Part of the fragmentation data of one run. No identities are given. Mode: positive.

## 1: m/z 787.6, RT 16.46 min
509.6:9 569.7:28 665.6:5 683.5:16 727.7:6 743.6:100 769.6:7

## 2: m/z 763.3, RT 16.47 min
527.6:24 545.3:7 631.6:6 641.5:33 645.4:16 657.4:6 658.5:6 659.5:25 677.7:25 683.8:9 686.0:7 687.5:7 701.7:46 703.5:35 704.8:11 716.3:6 717.7:49 718.8:16 719.7:87 727.8:7 744.9:18 745.7:100

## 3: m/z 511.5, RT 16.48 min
361.3:5 379.5:8 397.5:17 415.5:12 433.4:52 451.5:100 469.5:4 475.5:6 493.4:45

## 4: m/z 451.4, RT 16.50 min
309.4:6 331.4:4 335.4:12 349.4:8 361.3:6 363.5:6 377.4:12 379.4:9 381.5:9 393.3:16 405.4:9 415.4:25 421.3:5 423.5:7 433.5:100

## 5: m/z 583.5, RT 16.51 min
263.4:5 277.4:5 331.5:4 345.4:5 349.3:6 363.4:4 381.4:6 405.3:4 415.5:20 433.5:100 449.5:5 450.4:6 451.6:72 495.6:6 513.7:10 525.5:7 555.7:8 565.5:31 572.9:5

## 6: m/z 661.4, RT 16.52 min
267.4:9 275.2:6 335.4:7 349.5:11 355.6:7 395.6:6 415.4:20 433.5:61 451.5:73 469.6:7 493.5:30 511.5:47 529.5:32 547.4:30 565.5:7 582.9:10 583.5:73 601.5:100 607.6:29 619.8:8 625.8:10 643.4:50

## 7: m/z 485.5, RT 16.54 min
283.3:5 291.2:6 309.3:12 337.3:6 347.4:4 351.4:5 365.5:8 377.5:5 379.4:5 383.4:7 395.4:13 413.5:11 431.5:11 449.4:43 467.4:100

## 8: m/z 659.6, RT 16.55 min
271.5:7 329.2:6 377.6:6 431.4:12 449.5:8 493.6:7 508.6:5 509.4:17 527.5:7 543.3:31 581.4:8 599.6:25 600.8:19 602.5:7 613.7:6 615.7:7 623.5:14 629.6:10 637.1:8 641.6:100 644.9:7 659.7:34

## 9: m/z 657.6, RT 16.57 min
409.3:10 410.4:7 429.6:12 451.5:6 493.5:7 506.8:7 507.5:41 508.3:9 525.4:42 526.5:14 541.5:95 542.6:11 567.7:8 569.6:12 579.5:8 585.7:8 599.7:12 627.4:15 639.6:38 642.5:100 643.6:20 657.6:51

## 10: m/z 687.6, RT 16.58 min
201.0:19 218.9:17 267.3:7 269.2:11 287.4:9 293.3:7 309.4:8 335.4:9 379.4:9 395.5:7 397.3:17 415.5:13 423.5:7 433.5:85 451.4:100 469.6:43 615.6:7 627.8:8 643.6:47 651.6:13 669.6:95 672.7:6

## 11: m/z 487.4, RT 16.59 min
397.3:9 415.4:12 433.5:8 451.6:14 469.4:100

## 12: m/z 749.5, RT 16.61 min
435.4:5 453.5:6 513.5:4 671.7:26 689.5:77 705.4:7 731.5:100

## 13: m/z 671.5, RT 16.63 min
200.9:6 219.1:4 357.4:4 399.4:5 417.5:17 435.5:66 453.4:100 549.6:5 563.6:5 627.5:15 653.7:28

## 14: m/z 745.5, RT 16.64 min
351.4:6 413.4:11 431.4:23 449.5:25 467.5:10 491.5:14 509.4:15 527.6:8 623.6:4 631.5:6 641.7:6 667.5:35 683.6:8 685.5:99 701.6:43 709.5:11 727.6:100

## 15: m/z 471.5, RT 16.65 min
243.3:4 253.3:22 269.3:4 271.2:18 289.2:33 345.4:5 363.5:7 365.4:8 381.4:11 383.4:8 399.5:12 417.5:11 425.6:5 435.4:38 453.5:100

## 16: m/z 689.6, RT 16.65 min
201.1:8 218.9:8 347.4:6 363.5:5 365.4:5 381.4:8 399.4:17 417.5:14 435.5:46 453.5:67 471.6:17 617.6:5 645.6:11 653.5:7 671.7:100

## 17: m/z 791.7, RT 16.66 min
669.6:8 687.7:4 713.6:8 729.6:25 731.7:5 747.6:38 773.6:100

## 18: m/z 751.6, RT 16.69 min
655.7:5 673.6:22 690.8:5 691.6:38 733.5:100

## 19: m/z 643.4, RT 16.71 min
223.1:4 291.2:5 363.2:6 365.4:4 373.3:6 415.5:10 433.5:29 451.5:26 493.5:11 511.6:29 529.5:4 553.6:10 565.3:24 571.6:99 581.4:5 583.6:100 584.7:33 607.5:7 625.6:47

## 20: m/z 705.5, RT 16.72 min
397.4:6 415.3:6 433.4:15 451.4:44 469.5:17 573.6:4 615.5:21 626.9:5 627.6:4 633.5:6 643.5:7 644.7:51 645.7:100 669.5:12 687.5:87

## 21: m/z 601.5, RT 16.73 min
279.1:7 291.4:16 307.4:6 337.5:12 345.5:10 359.5:15 363.5:6 377.6:9 379.3:13 385.3:8 397.5:8 415.5:10 433.5:79 449.6:7 451.5:100 469.6:29 540.4:7 541.6:9 547.5:6 557.9:7 571.2:7 583.6:80

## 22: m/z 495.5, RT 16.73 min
253.2:4 363.5:6 381.4:8 417.5:38 435.5:100 477.5:20

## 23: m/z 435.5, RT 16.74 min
145.0:11 201.2:8 227.3:7 237.2:7 239.2:11 253.3:18 267.3:6 279.3:6 319.4:11 331.5:6 333.4:8 335.4:8 345.4:8 347.4:13 363.4:13 365.4:9 377.3:7 379.4:9 389.3:9 399.4:16 407.5:14 417.5:100

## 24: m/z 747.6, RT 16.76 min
415.5:8 433.4:13 451.4:13 469.6:4 493.5:7 529.6:4 633.5:6 669.4:14 687.5:100 703.7:15 729.6:21

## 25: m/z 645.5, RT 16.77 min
235.1:10 317.4:7 319.5:8 379.6:7 399.5:9 417.5:53 435.5:78 453.5:27 477.5:13 495.6:57 513.5:47 531.5:92 549.7:10 567.5:20 573.4:14 585.4:100 586.6:56 597.9:10 601.7:7 615.8:14 626.3:23 627.6:39

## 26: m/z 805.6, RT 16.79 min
569.5:6 587.6:10 629.6:6 683.6:5 689.5:48 701.7:19 727.6:10 743.6:35 745.6:28 761.7:100 769.7:4 787.7:85

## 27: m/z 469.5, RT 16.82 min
251.3:4 269.2:7 287.4:6 311.3:5 335.4:4 349.5:4 353.4:11 355.4:6 361.4:5 363.4:10 379.4:9 381.5:13 395.5:21 397.5:21 415.5:9 433.5:36 451.5:100

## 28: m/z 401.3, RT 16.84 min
197.1:9 239.1:18 241.1:14 243.4:12 292.3:9 304.0:5 317.3:6 329.5:8 339.4:100 341.3:9 343.9:14 345.1:19 349.2:9 357.5:6 362.3:8 365.5:10 379.3:17 381.0:10 383.3:92 385.0:6 386.1:6 401.0:11

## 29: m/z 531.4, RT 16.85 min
271.2:5 381.6:6 399.5:15 417.4:31 435.5:39 453.5:99 471.5:100 495.5:10 513.4:78

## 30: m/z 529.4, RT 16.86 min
379.3:8 397.5:18 415.4:21 433.5:26 451.5:89 469.4:83 493.5:12 510.7:4 511.5:100 520.7:6

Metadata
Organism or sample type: Actaea racemosa
Instrument: LTQ XL
Material: seed extract
Data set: Analysis of botanicals and botanical supplements by LC-MS/MS-based molecular networking: approaches for annotating plant metabolites and authentication
Repository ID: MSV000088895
